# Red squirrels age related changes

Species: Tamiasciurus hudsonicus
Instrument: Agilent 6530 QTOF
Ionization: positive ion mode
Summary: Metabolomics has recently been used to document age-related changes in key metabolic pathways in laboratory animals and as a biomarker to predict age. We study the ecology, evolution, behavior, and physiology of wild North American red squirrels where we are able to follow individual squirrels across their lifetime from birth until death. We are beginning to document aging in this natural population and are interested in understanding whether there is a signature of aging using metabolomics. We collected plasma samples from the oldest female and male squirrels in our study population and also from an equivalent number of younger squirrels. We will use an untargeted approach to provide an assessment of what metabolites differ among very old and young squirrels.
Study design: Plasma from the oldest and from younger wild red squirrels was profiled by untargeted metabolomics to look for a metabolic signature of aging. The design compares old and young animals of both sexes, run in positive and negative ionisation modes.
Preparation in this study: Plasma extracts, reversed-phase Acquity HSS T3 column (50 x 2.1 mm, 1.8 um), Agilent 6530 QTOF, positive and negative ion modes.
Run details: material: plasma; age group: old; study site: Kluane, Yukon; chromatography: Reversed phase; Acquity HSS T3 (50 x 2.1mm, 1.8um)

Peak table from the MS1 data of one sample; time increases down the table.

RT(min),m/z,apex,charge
22.90,331.259,3.8e3,-
22.90,168.614,3.4e3,-
22.90,586.381,3.2e3,-
22.91,443.760,5.0e3,2
22.91,443.258,3.2e3,-
22.92,445.771,8.4e3,2
22.92,455.757,5.8e3,-
22.92,434.249,4.7e3,-
22.92,861.028,3.7e3,-
22.93,446.762,1.3e4,2
22.93,438.773,4.9e3,-
22.93,454.758,4.4e3,2
22.93,465.763,3.9e3,-
22.93,882.037,3.6e3,1
22.93,870.027,3.3e3,-
22.93,466.762,3.0e3,-
22.93,860.013,3.0e3,-
22.93,691.476,1.1e4,1
22.93,874.031,4.0e3,-
22.93,884.051,3.2e3,-
22.93,385.346,3.0e3,-
22.93,865.045,3.0e3,-
22.93,435.254,3.0e3,-
22.94,746.493,7.8e3,1
22.94,891.038,3.5e3,-
22.94,456.263,2.9e3,-
22.95,849.586,1.7e4,-
22.95,786.526,1.5e4,1
22.95,567.371,1.1e4,1
22.95,909.571,6.8e3,-
22.95,768.480,6.8e3,1
22.95,802.542,5.7e3,-
22.95,872.031,3.9e3,-
22.95,457.271,3.4e3,-
22.96,726.468,1.8e4,1
22.96,842.549,1.8e4,1
22.96,911.549,1.5e4,-
22.96,866.555,1.4e4,1
22.96,339.184,1.4e4,1
22.96,704.485,1.2e4,1
22.96,887.554,1.1e4,-
22.96,820.551,1.1e4,1
22.96,546.361,1.0e4,-
22.96,364.208,9.3e3,-
22.96,378.205,7.8e3,-
22.96,310.311,6.4e3,-
22.96,940.558,5.6e3,-
22.96,339.284,5.5e3,-
22.96,756.480,4.7e3,-
22.96,729.478,4.5e3,-
22.96,686.446,4.5e3,-
22.96,800.531,4.4e3,1
22.96,730.474,4.0e3,-
22.96,337.183,3.8e3,-
22.96,956.559,3.7e3,1
22.96,368.206,3.6e3,-
22.96,758.510,3.4e3,1
22.96,545.385,3.3e3,-
22.96,547.372,3.3e3,-
22.96,895.023,3.3e3,-
22.96,518.328,3.2e3,-
22.96,889.023,3.0e3,-
22.97,603.466,1.7e4,1
22.97,283.263,1.7e4,-
22.97,796.516,1.5e4,1
22.97,774.527,1.4e4,1
22.97,818.573,1.3e4,-
22.97,809.547,1.2e4,-
22.97,867.544,7.9e3,-
22.97,740.461,6.4e3,1
22.97,825.540,5.7e3,-
22.97,616.397,4.9e3,-
22.97,717.464,4.1e3,-
22.97,367.215,3.5e3,-
22.97,515.393,3.4e3,-
22.97,559.419,3.2e3,-
22.97,471.362,3.2e3,-
22.97,748.477,3.0e3,-
22.97,867.034,3.0e3,-
22.97,752.474,3.0e3,-
22.97,451.249,2.9e3,-
22.98,772.536,7.3e3,-
22.98,647.565,5.8e3,-
22.98,594.411,4.2e3,1
22.98,384.206,4.0e3,-
22.98,803.541,3.1e3,-
22.98,826.021,3.1e3,1
22.98,625.584,3.1e3,-
22.98,422.755,1.9e4,2
22.98,574.385,1.6e4,1
22.98,860.029,3.5e3,-
22.98,854.022,3.3e3,-
22.98,850.025,3.1e3,-
22.99,425.749,7.0e3,2
22.99,424.748,3.0e3,-
23.00,881.737,5.4e3,-
23.00,442.754,4.0e3,-
23.01,738.468,1.3e4,1
23.01,853.711,4.4e3,-
23.01,315.231,4.2e3,-
23.01,869.025,3.3e3,-
23.01,871.033,3.2e3,-
23.02,826.532,1.5e4,-
23.02,660.427,9.6e3,1
23.02,449.772,6.2e3,2
23.02,819.575,5.6e3,-
23.02,458.764,3.8e3,2
23.02,682.418,3.6e3,-
23.02,459.766,3.0e3,-
23.03,884.584,1.5e4,-
23.03,435.755,9.3e3,-
23.03,444.757,4.3e3,-
23.03,450.775,3.2e3,-
23.03,885.569,7.5e3,-
23.03,436.262,4.8e3,-
23.03,437.758,3.2e3,-
23.04,672.433,6.3e3,2
23.04,578.419,6.3e3,1
23.04,424.743,4.4e3,2
23.04,694.949,3.4e3,2
23.05,866.600,1.8e4,1
23.05,740.489,8.8e3,1
23.05,650.423,7.8e3,2
23.05,423.746,7.3e3,-
23.05,369.157,4.6e3,-
23.05,409.235,4.1e3,-
23.05,708.481,3.7e3,1
23.05,647.941,3.3e3,2
23.06,750.469,2.0e4,1
23.06,606.396,9.0e3,2
23.06,628.408,8.4e3,2
23.06,809.533,7.5e3,-
23.06,603.914,4.4e3,2
23.06,625.928,3.9e3,2
23.06,801.549,3.7e3,-
23.07,584.383,1.1e4,2
23.07,562.371,9.8e3,2
23.07,581.901,4.8e3,2
23.07,559.891,4.1e3,2
23.07,843.029,3.6e3,1
23.07,551.374,3.3e3,-
23.07,452.780,3.0e3,-
23.08,478.330,1.7e4,1
23.08,540.359,7.8e3,2
23.08,444.781,5.6e3,-
23.08,809.022,4.7e3,1
23.08,269.248,4.5e3,-
23.08,537.877,4.0e3,2
23.08,507.360,3.4e3,-
23.08,453.770,3.0e3,2
23.08,969.671,9.0e3,-
23.08,518.346,7.5e3,2
23.08,496.337,7.2e3,-
23.08,851.027,6.2e3,1
23.08,808.018,4.7e3,-
23.08,421.745,3.9e3,2
23.08,930.551,3.4e3,-
23.09,456.762,1.1e4,2
23.09,925.641,9.8e3,-
23.09,457.764,6.2e3,2
23.09,474.320,4.3e3,-
23.09,435.252,3.8e3,-
23.09,452.788,3.1e3,-
23.10,367.144,7.8e3,-
23.10,452.301,4.0e3,-
23.10,742.504,3.7e3,-
23.11,793.564,1.2e4,-
23.11,427.764,1.0e4,2
23.11,750.532,4.1e3,-
23.11,762.480,3.7e3,-
23.11,822.028,3.7e3,-
23.12,749.540,8.6e3,-
23.12,776.549,8.2e3,-
23.12,705.512,7.8e3,1
23.12,842.028,4.2e3,-
23.13,365.246,1.7e4,1
23.13,661.487,7.9e3,-
23.13,821.021,4.0e3,-
23.13,343.264,1.3e4,1
23.13,780.551,1.0e4,1
23.13,617.461,7.0e3,1
23.13,573.434,6.0e3,1
23.13,853.038,2.9e3,-
23.14,413.267,2.1e4,-
23.14,385.347,2.0e4,1
23.14,426.756,1.9e4,2
23.14,391.285,8.3e3,1
23.14,418.756,6.9e3,2
23.14,855.032,5.4e3,1
23.14,529.406,4.8e3,1
23.14,437.756,4.3e3,-
23.14,760.549,4.1e3,1
23.14,742.513,3.8e3,-
23.14,436.253,3.7e3,-
23.14,835.028,3.4e3,1
23.14,834.026,3.3e3,-
23.14,566.417,3.0e3,-
23.14,909.552,3.0e3,-
23.15,485.381,4.1e3,-
23.15,504.346,4.1e3,1
